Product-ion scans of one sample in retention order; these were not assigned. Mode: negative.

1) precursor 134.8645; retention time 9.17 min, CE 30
76.9217 (21), 98.0400 (22), 99.9248 (37), 107.0245 (24), 109.0512 (25), 134.8649 (999)

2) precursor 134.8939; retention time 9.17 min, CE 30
57.0359 (19), 61.9871 (18), 65.0132 (19), 82.0877 (14), 99.9245 (27), 109.0511 (20), 117.9324 (15), 134.8939 (999)

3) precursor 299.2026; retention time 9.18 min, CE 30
54.9710 (52), 119.8661 (60), 122.1604 (57), 165.1479 (62), 165.1783 (65), 299.2029 (999)

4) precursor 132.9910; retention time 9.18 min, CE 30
61.9871 (35), 63.9914 (63), 68.9945 (999), 112.9846 (314), 115.9198 (119)

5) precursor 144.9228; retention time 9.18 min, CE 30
80.9947 (330), 83.0490 (329), 99.0806 (169), 100.9329 (54), 101.0599 (276), 102.9225 (36), 115.9198 (999), 116.9202 (84), 118.0148 (83)

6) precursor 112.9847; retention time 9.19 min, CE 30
68.9946 (999), 112.9848 (26)

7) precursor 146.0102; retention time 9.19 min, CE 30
61.9871 (999)

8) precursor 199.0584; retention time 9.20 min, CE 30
57.9743 (206), 61.9872 (999), 67.9156 (28), 162.8388 (67), 164.8359 (65), 165.1702 (43), 165.1818 (37)

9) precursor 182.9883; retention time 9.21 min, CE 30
68.9945 (590), 112.9846 (999)

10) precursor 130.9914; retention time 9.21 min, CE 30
61.9871 (999)

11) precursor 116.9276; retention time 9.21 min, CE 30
59.0124 (5), 66.0086 (38), 73.0281 (19), 90.0087 (10), 99.9248 (257), 100.9251 (26), 116.9277 (999)

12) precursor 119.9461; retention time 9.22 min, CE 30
52.7858 (22), 53.1967 (21), 61.9871 (999), 63.5151 (29), 75.3001 (23), 88.7413 (27), 102.9228 (33)

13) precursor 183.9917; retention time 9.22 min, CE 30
51.9420 (41), 61.9871 (104), 68.9946 (899), 69.9979 (129), 90.0088 (91), 112.9848 (999), 113.9880 (875), 121.0721 (51), 155.9193 (66), 157.0264 (62), 165.1689 (100)

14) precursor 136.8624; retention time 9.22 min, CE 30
66.0084 (64), 93.0336 (93), 108.0208 (77), 109.0510 (148), 111.9357 (76), 136.8620 (999)

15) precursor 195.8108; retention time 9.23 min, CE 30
61.9871 (62), 130.9913 (57), 134.8653 (112), 160.8416 (999), 165.1225 (74), 165.1755 (74), 195.8114 (286)

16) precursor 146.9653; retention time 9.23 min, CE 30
61.9871 (999)

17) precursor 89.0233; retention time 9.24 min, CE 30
57.2752 (35), 59.0125 (38), 59.2255 (29), 76.7062 (31), 80.8684 (33), 89.0233 (999)

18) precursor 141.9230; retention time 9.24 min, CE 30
50.9279 (22), 54.0743 (26), 56.0264 (28), 76.9306 (27), 85.0472 (28), 99.9248 (999), 100.9251 (47), 109.9331 (60), 141.9233 (53)

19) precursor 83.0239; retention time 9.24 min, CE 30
66.0797 (24), 71.0075 (32), 78.9703 (31), 83.0239 (999)

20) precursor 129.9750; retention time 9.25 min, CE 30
61.9871 (999)

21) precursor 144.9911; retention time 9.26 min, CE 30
66.0083 (46), 80.9946 (442), 83.0490 (51), 99.0806 (98), 99.9245 (85), 101.0596 (60), 115.9197 (999), 116.9203 (65), 118.0154 (61)

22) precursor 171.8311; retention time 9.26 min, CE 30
56.8933 (36), 99.9249 (87), 115.9198 (71), 134.8649 (999), 136.8620 (892), 154.9469 (319), 165.1511 (59), 165.1790 (75), 171.8314 (197)

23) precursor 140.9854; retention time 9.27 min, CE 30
68.9945 (59), 99.9248 (999), 109.9332 (89), 122.1159 (41)

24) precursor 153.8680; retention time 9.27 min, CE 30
54.9059 (43), 58.0104 (56), 85.0030 (407), 87.9990 (114), 111.9863 (62), 127.0255 (706), 153.8683 (999)

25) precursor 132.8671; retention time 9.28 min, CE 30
61.9871 (66), 63.9913 (36), 68.9946 (957), 112.9846 (310), 115.9199 (146), 132.8671 (999)

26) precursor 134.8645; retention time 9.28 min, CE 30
65.0133 (26), 93.9602 (17), 99.9247 (83), 109.0518 (18), 134.8648 (999)

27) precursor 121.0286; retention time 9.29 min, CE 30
61.9871 (448), 64.4183 (50), 70.7803 (45), 79.6657 (47), 87.7137 (56), 93.0335 (86), 100.6663 (54), 103.1628 (58), 104.6866 (55), 121.0287 (999)

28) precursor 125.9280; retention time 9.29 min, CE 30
53.0805 (53), 100.0944 (53), 111.9512 (58), 125.9280 (999)

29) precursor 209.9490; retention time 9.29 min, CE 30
61.9871 (999), 121.0288 (101), 165.1681 (130), 209.9491 (125)

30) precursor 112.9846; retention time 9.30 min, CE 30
68.9945 (999), 112.9846 (28)

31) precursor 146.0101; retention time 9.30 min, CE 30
61.9872 (999)

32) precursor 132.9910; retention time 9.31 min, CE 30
61.9870 (30), 68.9946 (999), 112.9848 (284), 115.9198 (100)

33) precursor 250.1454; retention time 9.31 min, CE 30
68.9946 (176), 77.9444 (39), 112.9775 (46), 112.9844 (344), 126.9763 (48), 133.0121 (47), 165.1543 (72), 250.1458 (999)

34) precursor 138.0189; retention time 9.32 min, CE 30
96.9590 (338), 105.0131 (77), 108.0207 (619), 138.0189 (999)

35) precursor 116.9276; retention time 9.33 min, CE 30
66.0084 (31), 73.0283 (25), 76.9006 (5), 90.0084 (8), 99.9248 (260), 100.9247 (27), 116.9276 (999)

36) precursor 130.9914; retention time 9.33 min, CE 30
61.9872 (999)

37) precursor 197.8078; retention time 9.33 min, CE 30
61.9871 (192), 78.0121 (24), 86.1053 (22), 103.9757 (106), 112.9849 (58), 119.0405 (22), 136.8626 (33), 160.8417 (378), 162.8387 (999), 163.8401 (30), 165.1677 (38), 197.8078 (515)

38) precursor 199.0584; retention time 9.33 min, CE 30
57.9745 (84), 61.9872 (999), 121.0317 (35), 132.0392 (40), 136.8620 (54), 162.8386 (494), 164.8359 (434), 165.1673 (79), 192.0349 (45)

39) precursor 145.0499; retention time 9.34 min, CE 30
61.9875 (31), 80.9947 (418), 82.9199 (40), 83.0490 (335), 99.0804 (73), 101.0599 (394), 109.0816 (35), 114.8838 (38), 115.9198 (999), 116.9199 (64), 145.0503 (62)

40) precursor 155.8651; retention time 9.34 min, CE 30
57.9745 (999), 61.9869 (42), 85.0033 (215), 89.0238 (59), 147.8853 (52), 155.8648 (543)

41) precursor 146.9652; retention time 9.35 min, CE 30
61.9871 (999)

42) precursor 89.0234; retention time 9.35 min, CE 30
52.0278 (34), 71.0127 (35), 79.0947 (29), 89.0233 (999)

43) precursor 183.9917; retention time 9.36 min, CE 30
61.9871 (77), 68.9945 (999), 69.9978 (249), 70.0150 (48), 90.0084 (69), 92.8714 (49), 112.9846 (891), 113.9879 (876), 114.9891 (111), 165.1219 (73), 165.1733 (107)

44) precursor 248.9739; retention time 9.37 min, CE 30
82.0388 (183), 95.0500 (193), 103.9461 (218), 108.9516 (254), 165.1652 (293), 165.1775 (270), 248.9749 (999)

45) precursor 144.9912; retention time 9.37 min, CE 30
80.9639 (55), 80.9947 (552), 81.0334 (68), 83.0490 (110), 89.0546 (55), 99.0804 (110), 100.0380 (61), 101.0596 (258), 115.9198 (999), 116.9199 (67), 118.0155 (67)

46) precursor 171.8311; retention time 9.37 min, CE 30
59.0128 (45), 61.9873 (64), 82.0419 (44), 99.9248 (94), 134.8648 (999), 136.8621 (939), 154.9469 (312), 165.1684 (87), 171.8307 (67)

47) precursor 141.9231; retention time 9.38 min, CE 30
71.0190 (25), 87.9566 (29), 95.9151 (27), 99.9248 (999), 100.9250 (39), 104.9730 (30), 109.9330 (56), 141.9231 (55)

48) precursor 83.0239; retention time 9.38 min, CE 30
53.2043 (21), 60.9669 (21), 62.5499 (20), 76.5032 (24), 78.6979 (24), 83.0240 (999)

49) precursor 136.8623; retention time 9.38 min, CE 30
65.9973 (51), 66.0084 (49), 93.0334 (84), 109.0511 (125), 134.1420 (55), 136.8622 (999)

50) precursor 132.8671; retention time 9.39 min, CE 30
61.9870 (30), 63.9913 (26), 68.9945 (999), 82.8925 (20), 112.9848 (345), 115.9198 (159), 132.8671 (852)

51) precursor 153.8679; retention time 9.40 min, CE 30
76.9386 (43), 85.0032 (488), 87.9992 (96), 127.0254 (500), 153.8681 (999)

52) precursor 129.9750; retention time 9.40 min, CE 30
61.9871 (999)

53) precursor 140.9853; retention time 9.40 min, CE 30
68.9943 (174), 84.0662 (38), 99.9248 (999), 109.9326 (92), 116.0216 (41), 138.1524 (37)

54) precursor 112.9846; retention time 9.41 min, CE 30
68.9945 (999), 112.9845 (35)

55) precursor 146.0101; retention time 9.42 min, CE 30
61.9871 (999)

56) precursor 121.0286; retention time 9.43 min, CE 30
54.9510 (47), 61.9871 (437), 93.0336 (78), 121.0287 (999)

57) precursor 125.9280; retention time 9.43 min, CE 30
60.9005 (47), 74.9767 (54), 99.0381 (58), 125.9280 (999)

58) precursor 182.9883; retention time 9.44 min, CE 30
68.9946 (591), 112.9847 (999)

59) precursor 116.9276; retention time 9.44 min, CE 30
66.0085 (47), 73.0282 (24), 90.0087 (12), 99.9248 (280), 100.9248 (22), 116.9276 (999)

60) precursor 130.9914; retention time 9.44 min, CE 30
61.9871 (999)

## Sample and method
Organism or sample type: Homo sapiens
Instrument: Thermo Q Exactive Orbitrap
Sample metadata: time: 24 h; strain: 5637 bladder cancer cell line; treatment: normoxia (control); material: cultured cells; method: negative mode, reversed phase; chromatography: Reversed phase; Acquity UPLC HSS T3 (150 x 2.1mm,1.8um)
Project: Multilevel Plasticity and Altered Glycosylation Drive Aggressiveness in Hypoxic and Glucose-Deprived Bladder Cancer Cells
